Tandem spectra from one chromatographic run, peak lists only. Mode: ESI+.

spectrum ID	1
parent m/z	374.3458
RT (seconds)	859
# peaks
107.0904, 34
112.0766, 179
138.0923, 162
151.0975, 59
189.0110, 45
194.1546, 44
222.1822, 45
368.4416, 34
374.3428, 999
$$$$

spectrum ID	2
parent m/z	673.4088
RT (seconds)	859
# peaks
260.0496, 31
286.0278, 28
288.0358, 31
308.2958, 999
309.2977, 171
310.3006, 38
316.0731, 58
334.0867, 151
335.0903, 40
336.0874, 51
355.2614, 23
364.0683, 20
641.3696, 86
643.3683, 57
$$$$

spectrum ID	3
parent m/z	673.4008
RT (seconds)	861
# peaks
95.0852, 42
109.1020, 143
123.0798, 34
135.1194, 47
138.1342, 34
142.1223, 47
177.1136, 58
184.0743, 39
200.1642, 47
209.0739, 41
245.1477, 39
262.2545, 66
263.2437, 46
279.2324, 46
288.0432, 58
299.2583, 38
308.2942, 999
309.2665, 65
309.2948, 217
316.0761, 78
334.0862, 155
336.0789, 60
338.2496, 64
355.2640, 139
357.2689, 65
612.4974, 35
641.3811, 60
671.4743, 45
$$$$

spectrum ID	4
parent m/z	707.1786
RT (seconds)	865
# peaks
134.9835, 163
167.0555, 40
184.0741, 103
207.0313, 45
227.0403, 41
287.0117, 35
296.3006, 36
299.0578, 79
300.0663, 56
301.0669, 47
355.0705, 91
356.0703, 69
357.0650, 101
358.0807, 38
359.0275, 67
361.0280, 42
372.1104, 35
427.2143, 37
431.0815, 36
534.5269, 84
573.5096, 56
593.4494, 245
594.4560, 121
595.4694, 123
597.4841, 94
599.4846, 40
705.4580, 54
707.1681, 999
$$$$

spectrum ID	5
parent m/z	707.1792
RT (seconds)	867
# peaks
134.9833, 37
167.0558, 33
184.0748, 23
223.0648, 59
225.0436, 33
225.0625, 38
285.0065, 29
286.0083, 23
287.0072, 40
299.0632, 65
300.0598, 45
301.0593, 57
355.0694, 73
356.0723, 89
357.0678, 141
358.0690, 42
359.0269, 52
359.0626, 21
360.0289, 31
361.0276, 43
373.0927, 20
431.0844, 23
593.4480, 50
594.4600, 21
595.4612, 26
597.4799, 30
705.4421, 21
707.1691, 999
$$$$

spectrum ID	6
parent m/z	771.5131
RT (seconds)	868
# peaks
98.0999, 22
109.1064, 25
137.1376, 20
179.1427, 33
184.0741, 302
195.0076, 43
221.0954, 24
233.1726, 20
244.1616, 21
263.2413, 23
277.2184, 28
309.2455, 44
313.2537, 27
313.2742, 49
335.2462, 25
399.3125, 27
493.2839, 273
494.2782, 73
505.3386, 22
519.2271, 31
519.2925, 150
520.3003, 28
589.4817, 31
597.4912, 24
613.4565, 25
713.5859, 24
769.5444, 31
771.5052, 999
$$$$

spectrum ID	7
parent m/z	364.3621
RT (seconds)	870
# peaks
95.0836, 306
98.0621, 577
109.0693, 328
128.1118, 255
154.1198, 346
168.1359, 212
196.1729, 505
198.2249, 218
284.2962, 255
308.2987, 999
309.2758, 252
$$$$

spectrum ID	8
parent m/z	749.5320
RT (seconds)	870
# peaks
93.0678, 103
95.0880, 128
109.0983, 90
125.0953, 93
133.1005, 108
135.1164, 161
147.1218, 88
159.1237, 89
184.0751, 130
185.1346, 112
215.1849, 182
217.1964, 192
235.2081, 245
243.2094, 102
259.2056, 91
261.2210, 431
309.2450, 999
310.2466, 260
317.2494, 87
335.2558, 572
337.2487, 155
355.2650, 475
356.2727, 132
373.2708, 166
569.4577, 147
570.4538, 154
587.4645, 203
709.3832, 228
$$$$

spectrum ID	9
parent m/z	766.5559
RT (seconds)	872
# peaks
95.0833, 85
109.1019, 93
117.0929, 75
123.1197, 158
133.1009, 74
135.1186, 140
147.1162, 131
161.1346, 80
179.1473, 142
184.0734, 446
185.0728, 89
215.1751, 120
217.1977, 113
235.2050, 112
261.2154, 260
263.2403, 106
307.2241, 288
309.2454, 750
310.2499, 105
311.2549, 76
335.2570, 999
336.2643, 204
337.2738, 326
464.2831, 98
493.2764, 147
569.4559, 113
587.4652, 156
652.4532, 71
$$$$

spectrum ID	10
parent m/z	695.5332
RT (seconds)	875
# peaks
123.1130, 334
233.1744, 385
244.1826, 280
295.1552, 338
297.1450, 363
310.2589, 301
317.2541, 280
337.2714, 294
395.2580, 999
522.4942, 425
523.5130, 334
552.5534, 403
553.4883, 432
571.4772, 556
598.4940, 396
693.5071, 436
$$$$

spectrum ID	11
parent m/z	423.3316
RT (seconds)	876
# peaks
105.0679, 51
107.0866, 101
109.1008, 160
119.0865, 63
135.1145, 89
137.0954, 98
137.1274, 56
149.0984, 76
163.1561, 48
164.0783, 108
165.0924, 999
166.0957, 109
175.0762, 82
175.1535, 42
179.1049, 85
181.0842, 60
187.1161, 50
189.0949, 122
191.1075, 92
203.1096, 141
203.1797, 76
205.1228, 247
214.1736, 41
216.1145, 50
219.1396, 77
279.1248, 55
421.2155, 41
423.3316, 75
$$$$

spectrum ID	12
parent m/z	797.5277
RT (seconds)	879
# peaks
121.1032, 7
184.0734, 20
203.0513, 11
238.2592, 7
243.0836, 7
261.2228, 10
335.2544, 33
336.2601, 7
497.3172, 9
519.2936, 316
520.2946, 88
521.3011, 16
797.5170, 999
$$$$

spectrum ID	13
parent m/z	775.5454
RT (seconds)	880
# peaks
107.0881, 84
109.1015, 86
121.1020, 56
133.1011, 70
135.1160, 61
147.1176, 70
149.1359, 67
159.1185, 124
161.1331, 89
163.1505, 63
173.1358, 84
175.1468, 88
184.0723, 67
187.1509, 79
243.2142, 62
259.2065, 85
261.2222, 294
262.2249, 59
277.2154, 51
335.2579, 999
336.2640, 147
337.2706, 111
345.2458, 55
369.2442, 53
387.2529, 89
405.2690, 69
613.4844, 139
614.4882, 134
$$$$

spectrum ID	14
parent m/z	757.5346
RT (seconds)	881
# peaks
91.0542, 35
95.0878, 47
105.0719, 33
119.0871, 60
121.1034, 135
125.0042, 39
133.1014, 83
145.1053, 58
147.1179, 84
149.1340, 74
161.1339, 98
173.1353, 81
184.0752, 999
187.1521, 33
205.1555, 33
211.1476, 34
243.2113, 42
259.2059, 63
261.2221, 196
273.2237, 38
291.2222, 36
301.2175, 57
303.2318, 42
335.2571, 146
336.2662, 59
341.2457, 55
369.2395, 99
479.2934, 41
$$$$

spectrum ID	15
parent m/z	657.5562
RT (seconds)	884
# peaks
109.1006, 41
125.0946, 43
141.0922, 50
147.1152, 96
163.1488, 86
173.1331, 66
175.1470, 70
177.1636, 95
201.1628, 103
207.1358, 84
215.1808, 140
217.1689, 41
223.1638, 45
229.1930, 45
243.2086, 66
245.1942, 42
247.1673, 109
247.2436, 98
261.1860, 64
265.2546, 137
283.2759, 54
299.2563, 41
301.2159, 59
335.2565, 45
339.2707, 85
357.2794, 999
358.2838, 390
359.2923, 88
$$$$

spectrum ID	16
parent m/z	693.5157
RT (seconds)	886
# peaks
122.1079, 44
218.2021, 40
237.1052, 49
285.2562, 103
321.2408, 145
322.2413, 50
323.2583, 53
357.2811, 83
396.2446, 41
522.4848, 50
552.5327, 64
691.3984, 45
691.5098, 50
693.5087, 999
$$$$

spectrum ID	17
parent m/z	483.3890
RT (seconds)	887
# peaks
83.0453, 54
107.0856, 66
109.1018, 57
119.0825, 44
121.1007, 64
123.1173, 50
133.0876, 42
135.1170, 203
137.1301, 54
149.0964, 89
150.0928, 46
163.1115, 60
163.1466, 63
179.1051, 55
189.1640, 73
191.1826, 179
209.1858, 48
213.1656, 72
215.1763, 42
233.1953, 121
234.1965, 46
245.1828, 51
264.2672, 117
278.1949, 42
287.2400, 185
288.2292, 79
337.2970, 48
483.3864, 999
$$$$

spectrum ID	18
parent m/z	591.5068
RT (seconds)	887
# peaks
95.0862, 93
121.1044, 136
135.1174, 97
137.0959, 97
137.1304, 164
145.1044, 102
149.1334, 112
161.1350, 72
173.1332, 98
175.1494, 127
187.1454, 168
209.1564, 74
239.2388, 115
243.2121, 233
257.2437, 93
261.2209, 613
262.2260, 220
280.2324, 75
291.2350, 83
310.3153, 108
313.2739, 999
314.2792, 115
319.2774, 81
335.2242, 90
335.2602, 468
573.4880, 136
574.5028, 84
589.4410, 89
$$$$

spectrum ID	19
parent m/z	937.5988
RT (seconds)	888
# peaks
95.0875, 10
143.0921, 5
263.2589, 5
313.2775, 13
314.2726, 9
336.2603, 10
347.1016, 8
365.1162, 6
659.3622, 83
660.3654, 26
661.3737, 7
681.2329, 5
681.3508, 56
682.3450, 18
775.5292, 29
776.5468, 7
797.5079, 12
798.5034, 8
935.7061, 6
937.5866, 999
$$$$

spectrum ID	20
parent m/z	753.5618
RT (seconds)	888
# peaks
95.0864, 62
109.1013, 42
121.1017, 66
133.1017, 100
146.1050, 54
147.1202, 46
159.1199, 41
184.0759, 109
189.1676, 49
239.2374, 59
261.2211, 318
262.2286, 83
273.2255, 42
313.2750, 999
314.2758, 223
317.2485, 50
331.2674, 47
335.2611, 441
336.2572, 81
357.2906, 49
369.2464, 62
573.4848, 118
709.3097, 47
709.3804, 478
710.3884, 237
711.3793, 340
712.3887, 111
713.3867, 56
$$$$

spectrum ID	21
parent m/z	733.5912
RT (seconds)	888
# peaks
107.0890, 150
108.0874, 75
117.0693, 66
121.1009, 93
134.9819, 89
147.1172, 126
161.1301, 89
175.1477, 161
181.1259, 76
184.0751, 199
195.1356, 80
196.1445, 75
207.1399, 68
221.1539, 81
243.2124, 138
313.2777, 104
321.2518, 90
339.2735, 101
357.2798, 999
358.2870, 312
359.3001, 135
453.2379, 69
599.4982, 78
619.4881, 86
620.4668, 89
621.4224, 68
621.4826, 134
731.4646, 83
$$$$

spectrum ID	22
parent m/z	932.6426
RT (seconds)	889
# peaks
91.0406, 43
145.0518, 59
147.1170, 61
163.0638, 53
163.1474, 41
175.1474, 44
233.2285, 48
239.2365, 108
243.2092, 66
257.2473, 46
261.2213, 441
262.2305, 154
305.9807, 56
313.2727, 999
314.2765, 312
335.2593, 877
336.2577, 127
359.1498, 55
573.4883, 311
574.4938, 131
575.4825, 49
591.4776, 99
659.3659, 90
681.3374, 178
$$$$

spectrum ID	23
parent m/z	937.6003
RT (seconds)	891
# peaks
313.2733, 6
336.2649, 5
659.3631, 41
660.3659, 11
681.3463, 70
682.3518, 23
683.3483, 7
775.5302, 16
776.5397, 7
937.5878, 999
$$$$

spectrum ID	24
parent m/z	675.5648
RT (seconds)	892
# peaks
109.1035, 86
117.0891, 52
135.1195, 39
147.1099, 51
149.1344, 87
161.1287, 52
163.1451, 51
175.1534, 51
193.1241, 37
195.1386, 69
209.1594, 38
215.1806, 69
221.1532, 65
222.1617, 43
229.1987, 56
243.2069, 66
247.1684, 87
247.2392, 52
249.1849, 40
261.1875, 110
263.2079, 80
265.2447, 52
275.1922, 43
283.2605, 73
339.2667, 74
357.2311, 66
357.2794, 999
358.2827, 210
$$$$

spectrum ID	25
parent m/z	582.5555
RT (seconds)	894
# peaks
252.2685, 172
264.2692, 999
265.2711, 312
266.2858, 52
282.2788, 113
413.9850, 44
475.9878, 119
558.0175, 356
$$$$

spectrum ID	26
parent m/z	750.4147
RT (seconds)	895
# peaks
101.0615, 28
148.9959, 37
175.1534, 31
184.0734, 67
209.0225, 32
257.1980, 27
313.2698, 53
335.2519, 45
355.2585, 38
357.2785, 40
449.2455, 32
625.4434, 37
694.3678, 29
709.2800, 34
709.3771, 999
710.2831, 43
710.3838, 496
711.3806, 483
712.3836, 123
750.4071, 40
$$$$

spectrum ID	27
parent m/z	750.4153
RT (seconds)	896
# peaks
97.0642, 36
157.1035, 34
171.1398, 32
173.1233, 29
224.1217, 27
255.1600, 28
261.2196, 32
313.2805, 57
357.2773, 60
362.2712, 28
693.2930, 28
693.3511, 44
709.2595, 30
709.3824, 999
710.3799, 582
711.3813, 513
712.3838, 189
713.3901, 47
748.4330, 28
$$$$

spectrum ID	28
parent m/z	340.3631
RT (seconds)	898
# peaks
105.0352, 333
111.0705, 345
116.1073, 999
117.1102, 439
242.2493, 384
297.3323, 325
$$$$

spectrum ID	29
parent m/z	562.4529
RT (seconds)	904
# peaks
124.0067, 34
264.2685, 31
265.2690, 21
281.2928, 97
282.2805, 904
283.2782, 58
299.3031, 188
309.3271, 140
310.3110, 999
311.3175, 72
320.2263, 42
327.3390, 149
334.2446, 110
335.2466, 45
338.2313, 25
352.2493, 50
560.5161, 21
$$$$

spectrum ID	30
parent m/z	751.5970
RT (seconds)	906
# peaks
121.1024, 24
136.1258, 22
147.1168, 36
149.1336, 27
175.1555, 34
195.1390, 53
203.1802, 40
207.1373, 32
215.1807, 76
221.1527, 47
229.2008, 38
243.2147, 45
247.1694, 44
249.1863, 31
261.1840, 25
263.2022, 34
275.1987, 59
321.2570, 52
339.2695, 46
357.2802, 999
358.2827, 252
359.2909, 113
693.3452, 25
709.3198, 33
709.3820, 299
710.3877, 128
711.3757, 173
712.3752, 68
$$$$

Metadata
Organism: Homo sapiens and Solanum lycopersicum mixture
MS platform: maXis
Run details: serum percent: 0; extract: 70/30 methanol/water, SPE Oasis HLB; material: mixture of human serum (NIST SRM 1950), human fecal extracts and tomato seedling extract
Dataset: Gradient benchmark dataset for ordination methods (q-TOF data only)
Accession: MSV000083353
